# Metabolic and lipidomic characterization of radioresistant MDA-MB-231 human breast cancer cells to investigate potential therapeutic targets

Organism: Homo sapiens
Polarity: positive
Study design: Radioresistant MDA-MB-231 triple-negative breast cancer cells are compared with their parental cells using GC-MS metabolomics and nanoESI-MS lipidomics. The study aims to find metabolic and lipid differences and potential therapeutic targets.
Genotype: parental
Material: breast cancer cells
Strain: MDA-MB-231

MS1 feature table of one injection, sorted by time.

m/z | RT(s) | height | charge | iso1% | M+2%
783.7 | 74 | 2.4e4 | - | - | -
834.5 | 74 | 2.2e4 | - | - | -
810.5 | 74 | 2.1e4 | 1 | 75 | -
772.8 | 74 | 2.0e4 | - | - | -
718.9 | 74 | 1.8e4 | - | - | -
831.8 | 74 | 1.7e4 | - | - | -
770.6 | 74 | 1.6e4 | - | - | -
1168.6 | 74 | 1.5e4 | - | - | -
768.6 | 74 | 2.3e4 | - | - | -
828.4 | 74 | 1.9e4 | - | - | -
811.5 | 74 | 1.8e4 | - | - | -
824.4 | 74 | 1.7e4 | - | - | -
985.8 | 74 | 1.9e4 | - | - | -
735.5 | 74 | 1.8e4 | - | - | -
782.7 | 74 | 2.1e4 | - | - | -
834.7 | 74 | 2.0e4 | - | - | -
586.0 | 74 | 1.6e4 | - | - | -
987.4 | 74 | 1.5e4 | - | - | -
629.1 | 74 | 1.5e4 | - | - | -
780.5 | 74 | 1.5e4 | - | - | -
774.9 | 74 | 2.2e4 | - | - | -
706.8 | 74 | 2.0e4 | - | - | -
625.9 | 74 | 2.0e4 | - | - | -
563.4 | 74 | 1.9e4 | - | - | -
894.8 | 74 | 1.5e4 | - | - | -
598.3 | 74 | 1.5e4 | - | - | -
594.3 | 75 | 2.4e4 | - | - | -
576.9 | 75 | 2.0e4 | - | - | -
718.2 | 75 | 1.9e4 | - | - | -
1168.3 | 75 | 1.9e4 | 1 | 94 | -
747.5 | 75 | 1.8e4 | - | - | -
585.2 | 75 | 1.8e4 | - | - | -
640.8 | 75 | 1.8e4 | - | - | -
1034.7 | 75 | 1.8e4 | 1 | 103 | -
808.9 | 75 | 1.8e4 | - | - | -
772.4 | 75 | 1.5e4 | - | - | -
611.9 | 75 | 1.9e4 | - | - | -
563.2 | 75 | 2.3e4 | - | - | -
895.9 | 75 | 2.0e4 | - | - | -
985.2 | 75 | 1.9e4 | - | - | -
1045.4 | 75 | 1.6e4 | - | - | -
614.6 | 75 | 1.6e4 | - | - | -
687.2 | 75 | 1.6e4 | - | - | -
626.1 | 75 | 1.5e4 | - | - | -
614.2 | 75 | 1.5e4 | - | - | -
769.5 | 75 | 1.5e4 | - | - | -
580.8 | 75 | 1.5e4 | - | - | -
592.7 | 75 | 2.6e4 | - | - | -
578.3 | 75 | 2.3e4 | - | - | -
590.9 | 75 | 1.8e4 | - | - | -
816.9 | 75 | 2.7e4 | - | - | -
792.5 | 75 | 1.8e4 | - | - | -
1042.1 | 75 | 1.7e4 | - | - | -
623.8 | 75 | 1.5e4 | - | - | -
782.6 | 75 | 2.8e4 | - | - | -
944.0 | 75 | 2.5e4 | - | - | -
986.4 | 75 | 1.9e4 | - | - | -
1032.8 | 75 | 1.6e4 | - | - | -
823.6 | 75 | 1.6e4 | - | - | -
1155.6 | 75 | 1.5e4 | - | - | -
944.1 | 75 | 1.5e4 | - | - | -
746.4 | 75 | 2.6e4 | - | - | -
577.1 | 75 | 1.9e4 | - | - | -
814.1 | 75 | 1.6e4 | - | - | -
676.9 | 75 | 1.5e4 | - | - | -
508.7 | 75 | 2.5e4 | - | - | -
1036.8 | 75 | 2.3e4 | - | - | -
626.8 | 75 | 2.1e4 | - | - | -
532.3 | 75 | 2.0e4 | - | - | -
790.4 | 75 | 1.9e4 | - | - | -
777.2 | 75 | 1.7e4 | - | - | -
600.9 | 75 | 1.5e4 | - | - | -
480.6 | 75 | 1.5e4 | - | - | -
837.0 | 75 | 1.5e4 | - | - | -
523.0 | 75 | 1.5e4 | - | - | -
1042.6 | 76 | 1.9e4 | - | - | -
625.9 | 76 | 1.8e4 | - | - | -
1034.1 | 76 | 1.6e4 | - | - | -
564.1 | 76 | 1.6e4 | - | - | -
782.1 | 76 | 1.5e4 | - | - | -
828.0 | 76 | 1.5e4 | - | - | -
733.3 | 76 | 2.4e4 | - | - | -
599.0 | 76 | 1.8e4 | - | - | -
772.6 | 76 | 1.7e4 | - | - | -
794.7 | 76 | 1.7e4 | - | - | -
522.1 | 76 | 1.5e4 | - | - | -
608.8 | 76 | 3.0e4 | - | - | -
782.7 | 76 | 3.0e4 | 1 | 52 | -
818.1 | 76 | 2.9e4 | - | - | -
813.5 | 76 | 2.3e4 | - | - | -
703.5 | 76 | 2.0e4 | - | - | -
671.2 | 76 | 1.8e4 | - | - | -
642.4 | 76 | 1.6e4 | - | - | -
816.3 | 76 | 2.3e4 | - | - | -
1009.8 | 76 | 2.2e4 | - | - | -
808.4 | 76 | 2.0e4 | - | - | -
704.5 | 76 | 1.9e4 | - | - | -
626.3 | 76 | 1.7e4 | - | - | -
593.8 | 76 | 2.1e4 | - | - | -
798.7 | 76 | 1.8e4 | - | - | -
1038.3 | 76 | 1.6e4 | - | - | -
759.2 | 76 | 2.8e4 | - | - | -
607.1 | 76 | 2.3e4 | - | - | -
785.7 | 76 | 1.6e4 | - | - | -
599.1 | 76 | 1.5e4 | - | - | -
759.5 | 76 | 2.8e4 | - | - | -
585.1 | 76 | 2.4e4 | - | - | -
721.4 | 76 | 2.2e4 | - | - | -
826.6 | 76 | 1.9e4 | - | - | -
642.3 | 76 | 1.9e4 | - | - | -
640.6 | 76 | 1.8e4 | - | - | -
797.0 | 76 | 1.6e4 | - | - | -
840.8 | 76 | 1.6e4 | - | - | -
614.1 | 76 | 1.4e4 | - | - | -
578.0 | 77 | 2.2e4 | - | - | -
564.2 | 77 | 1.8e4 | - | - | -
624.1 | 77 | 1.7e4 | - | - | -
776.8 | 77 | 1.6e4 | - | - | -
733.8 | 77 | 2.6e4 | - | - | -
814.8 | 77 | 2.1e4 | - | - | -
794.4 | 77 | 2.0e4 | - | - | -
703.7 | 77 | 1.9e4 | - | - | -
833.4 | 77 | 1.9e4 | - | - | -
809.5 | 77 | 1.6e4 | - | - | -
609.3 | 77 | 2.7e4 | - | - | -
759.1 | 77 | 2.7e4 | - | - | -
612.1 | 77 | 2.5e4 | - | - | -
735.5 | 77 | 1.9e4 | - | - | -
625.2 | 77 | 1.8e4 | - | - | -
615.9 | 77 | 1.8e4 | - | - | -
748.7 | 77 | 1.7e4 | - | - | -
984.8 | 77 | 1.6e4 | - | - | -
593.1 | 77 | 2.7e4 | - | - | -
585.4 | 77 | 1.9e4 | 1 | 60 | -
639.6 | 77 | 1.8e4 | - | - | -
631.0 | 77 | 1.7e4 | - | - | -
796.5 | 77 | 1.7e4 | - | - | -
684.2 | 77 | 1.6e4 | - | - | -
780.2 | 77 | 1.6e4 | - | - | -
566.9 | 77 | 1.5e4 | - | - | -
830.7 | 77 | 1.5e4 | - | - | -
610.2 | 77 | 2.7e4 | - | - | -
578.3 | 77 | 2.5e4 | - | - | -
808.6 | 77 | 2.3e4 | - | - | -
822.6 | 77 | 2.2e4 | 1 | 79 | -
754.5 | 77 | 1.9e4 | - | - | -
606.3 | 77 | 1.5e4 | - | - | -
676.9 | 77 | 1.5e4 | - | - | -
590.8 | 77 | 2.2e4 | - | - | -
814.6 | 77 | 1.9e4 | - | - | -
580.5 | 77 | 1.6e4 | - | - | -
748.5 | 77 | 2.0e4 | - | - | -
750.4 | 77 | 1.6e4 | - | - | -
1097.6 | 77 | 1.6e4 | - | - | -
537.3 | 77 | 1.5e4 | - | - | -
687.2 | 77 | 1.5e4 | - | - | -
836.9 | 77 | 1.4e4 | 1 | 65 | -
578.0 | 77 | 2.5e4 | - | - | -
747.5 | 77 | 2.1e4 | - | - | -
794.6 | 77 | 2.1e4 | - | - | -
612.4 | 77 | 2.0e4 | - | - | -
595.6 | 77 | 1.6e4 | - | - | -
818.2 | 78 | 3.0e4 | - | - | -
734.6 | 78 | 2.8e4 | - | - | -
532.3 | 78 | 2.8e4 | - | - | -
833.1 | 78 | 2.3e4 | - | - | -
810.5 | 78 | 2.2e4 | - | - | -
748.2 | 78 | 1.6e4 | - | - | -
829.3 | 78 | 1.6e4 | - | - | -
522.5 | 78 | 1.6e4 | - | - | -
1044.8 | 78 | 1.6e4 | - | - | -
1029.9 | 78 | 1.5e4 | 1 | 71 | -
578.8 | 78 | 3.0e4 | - | - | -
579.3 | 78 | 2.1e4 | - | - | -
706.7 | 78 | 1.9e4 | 1 | 58 | -
783.5 | 78 | 1.6e4 | - | - | -
641.0 | 78 | 1.6e4 | - | - | -
945.0 | 78 | 1.5e4 | - | - | -
780.5 | 78 | 1.5e4 | - | - | -
812.2 | 78 | 1.5e4 | - | - | -
1040.5 | 78 | 1.4e4 | - | - | -
762.6 | 78 | 2.7e4 | - | - | -
798.2 | 78 | 2.1e4 | - | - | -
531.8 | 78 | 1.6e4 | - | - | -
828.5 | 78 | 1.5e4 | - | - | -
790.1 | 78 | 2.7e4 | - | - | -
576.9 | 78 | 2.0e4 | - | - | -
795.9 | 78 | 2.0e4 | - | - | -
834.9 | 78 | 2.0e4 | - | - | -
622.8 | 78 | 1.9e4 | - | - | -
1041.6 | 78 | 1.8e4 | - | - | -
986.7 | 78 | 1.7e4 | - | - | -
1033.9 | 78 | 1.6e4 | - | - | -
617.2 | 78 | 1.5e4 | - | - | -
782.9 | 78 | 1.5e4 | - | - | -
826.3 | 78 | 1.5e4 | - | - | -
1169.6 | 78 | 1.5e4 | - | - | -
782.7 | 78 | 2.7e4 | - | - | -
799.9 | 78 | 2.5e4 | - | - | -
768.6 | 78 | 2.4e4 | - | - | -
